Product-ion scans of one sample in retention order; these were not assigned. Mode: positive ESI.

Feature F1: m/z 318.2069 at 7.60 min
318.207 100
277.097 43
251.080 38
233.072 29
207.056 36
205.093 21
183.078 19
150.065 32
149.061 33
105.034 21

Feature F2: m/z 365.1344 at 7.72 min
365.134 100
335.186 13
319.157 6
317.181 10
299.128 6
243.094 5
207.053 5
105.033 6

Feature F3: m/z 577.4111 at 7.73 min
577.417 7
575.411 100
398.350 4
397.346 15
283.263 2

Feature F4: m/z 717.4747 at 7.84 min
717.474 100
714.762 2
714.428 4
714.097 2
311.295 5
283.259 3
281.247 2
177.112 3
133.086 6
89.061 2

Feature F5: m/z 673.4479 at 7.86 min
673.448 100
670.747 3
670.406 6
670.073 4
342.177 4
311.294 4
283.257 2
282.250 2
133.087 4
89.060 3

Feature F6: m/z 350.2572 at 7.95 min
332.218 16
331.215 100
313.272 12
313.204 39
231.146 9
223.049 24
167.023 21
149.013 34
131.001 27
112.030 12

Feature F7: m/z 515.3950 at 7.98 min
513.358 14
405.253 16
387.242 27
350.760 41
350.258 100
331.216 38
313.205 19
231.143 48
223.050 33
112.029 23

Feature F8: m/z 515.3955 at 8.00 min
513.361 100
397.273 44
387.238 30
350.761 38
350.258 92
331.215 54
313.202 28
231.142 70
223.048 26
149.013 21

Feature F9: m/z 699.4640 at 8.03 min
699.465 100
311.295 1
309.270 1
308.268 2
307.262 2
284.268 4
283.264 21
177.112 2
133.087 4
89.062 2

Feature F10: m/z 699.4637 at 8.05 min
699.465 100
696.426 1
311.293 2
308.267 2
307.265 2
284.267 3
283.264 15
177.113 2
133.086 3
89.060 2

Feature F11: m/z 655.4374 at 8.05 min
655.439 100
652.401 1
338.107 5
337.104 5
308.268 2
284.267 5
283.263 26
177.113 1
133.087 3
89.061 2

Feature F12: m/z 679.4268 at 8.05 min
679.426 100
677.480 38
366.139 14
365.135 51
337.104 23
308.267 5
307.263 24
284.267 13
283.263 53
133.087 7

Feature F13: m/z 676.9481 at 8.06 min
366.139 12
365.135 79
337.105 36
311.295 10
307.263 31
284.266 16
283.264 100
177.113 9
133.086 18
89.061 12

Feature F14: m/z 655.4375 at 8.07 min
655.439 100
338.107 8
337.105 8
308.266 2
284.265 7
283.264 36
177.112 3
144.078 2
133.087 5
89.061 3

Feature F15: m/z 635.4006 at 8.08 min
635.399 100
633.455 27
632.423 3
308.266 3
307.263 15
284.266 13
283.263 52
177.114 4
133.086 5
89.062 4

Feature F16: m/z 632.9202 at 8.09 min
631.420 14
308.268 5
307.264 20
285.268 4
284.267 21
283.264 100
177.113 6
144.078 3
133.086 13
89.061 11

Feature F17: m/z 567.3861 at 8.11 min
567.387 100
565.349 1
564.346 2
311.293 2
284.267 5
283.263 31
177.113 1
133.087 4
109.103 1
89.061 2

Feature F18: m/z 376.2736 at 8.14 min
357.231 39
340.224 16
339.219 100
321.212 11
223.051 18
167.024 15
149.061 15
149.013 25
131.002 15
112.029 10

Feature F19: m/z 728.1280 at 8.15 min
657.366 4
376.773 4
376.276 11
312.298 20
311.295 100
295.265 14
177.114 9
144.078 4
133.087 18
89.061 10

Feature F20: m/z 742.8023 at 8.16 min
701.393 5
657.366 5
613.338 4
569.314 5
312.299 22
311.295 100
177.113 10
144.078 6
133.087 17
89.061 11

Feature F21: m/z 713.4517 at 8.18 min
657.368 5
613.342 6
569.315 5
525.286 3
312.298 21
311.295 100
177.114 8
144.077 4
133.086 18
89.061 10

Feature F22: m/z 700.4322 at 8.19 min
700.429 90
698.422 7
698.087 7
569.313 5
312.298 24
311.295 100
177.112 6
144.078 5
133.086 16
89.061 10

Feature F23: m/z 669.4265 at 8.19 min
657.366 5
613.340 5
569.314 4
525.288 4
312.299 24
311.295 100
309.278 6
177.113 7
133.087 14
89.061 9

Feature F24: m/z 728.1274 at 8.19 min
685.418 5
657.366 4
613.342 5
312.298 22
311.295 100
309.279 7
177.112 7
144.077 5
133.086 20
89.061 13

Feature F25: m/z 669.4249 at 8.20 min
613.341 5
569.314 5
525.287 4
312.298 23
311.295 100
177.113 5
166.090 4
144.077 4
133.087 13
89.061 11

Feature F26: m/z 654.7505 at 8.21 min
613.343 5
569.311 5
525.287 4
337.105 10
312.298 21
311.295 100
177.113 6
144.078 5
133.087 14
89.061 8

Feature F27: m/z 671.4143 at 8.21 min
671.411 62
669.072 10
668.734 7
569.315 7
525.291 6
312.299 24
311.295 100
177.113 6
133.086 14
89.061 10

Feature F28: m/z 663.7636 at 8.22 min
657.365 3
613.340 2
569.314 3
525.287 3
313.301 3
312.298 21
311.295 100
177.113 8
133.087 17
89.061 11

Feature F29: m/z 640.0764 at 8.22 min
613.343 5
569.314 4
525.289 5
312.299 20
311.295 100
295.264 4
177.114 6
144.078 4
133.087 14
89.062 8

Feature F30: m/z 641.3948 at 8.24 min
641.391 91
639.720 7
639.384 8
613.340 5
569.314 7
312.298 22
311.295 100
177.112 8
133.087 15
89.061 10

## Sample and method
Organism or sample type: Homo sapiens
Instrument: maXis
Preparation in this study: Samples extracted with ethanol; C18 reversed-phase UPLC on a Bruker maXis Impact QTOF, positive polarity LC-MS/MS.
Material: feces
Method: C18 RP-UPLC maXis Impact positive mode
Clinical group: healthy late preterm infant
